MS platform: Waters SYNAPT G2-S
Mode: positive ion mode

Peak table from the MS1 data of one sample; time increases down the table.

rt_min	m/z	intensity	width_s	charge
7.15	511.2996	4.2e4	12	1
7.15	471.3076	4.0e4	12	1
7.15	435.2866	1.7e4	21	-
7.15	453.2970	1.3e4	24	1
7.15	427.3178	1.2e4	21	-
7.15	417.2793	1.2e4	21	1
7.15	461.3063	5.0e3	24	-
7.15	423.2867	2.8e3	26	-
7.15	443.3127	2.6e3	47	-
7.15	177.1273	2.4e3	43	-
7.21	261.1089	4.8e4	17	-
7.21	221.1142	1.9e4	21	-
7.21	391.2066	1.1e4	17	-
7.21	551.1959	3.9e3	25	-
7.21	569.2088	3.9e3	30	-
7.21	552.1994	2.3e3	25	1
7.21	533.1864	2.2e3	30	-
7.21	320.2438	2.0e3	25	-
7.21	571.2185	2.0e3	30	-
7.27	355.2615	1.2e5	12	1
7.27	373.2717	8.3e4	12	-
7.27	431.2743	6.4e4	16	-
7.27	337.2512	2.6e4	38	1
7.27	353.2459	1.5e4	16	-
7.27	497.3202	1.2e4	21	1
7.27	389.2667	9.1e3	29	-
7.27	375.2122	8.0e3	21	1
7.27	371.2563	7.6e3	21	-
7.27	429.2587	7.3e3	21	-
7.27	159.1165	5.6e3	38	-
7.27	487.3016	2.8e3	38	1
7.27	517.2986	2.5e3	30	-
7.27	787.5943	2.0e3	29	-
7.36	522.2814	7.7e3	26	-
7.36	482.2884	5.1e3	21	1
7.36	544.2642	3.6e3	42	1
7.36	485.2486	3.6e3	26	-
7.42	439.3179	1.4e4	26	1
7.42	457.3277	1.3e4	17	1
7.42	520.2670	1.1e4	30	1
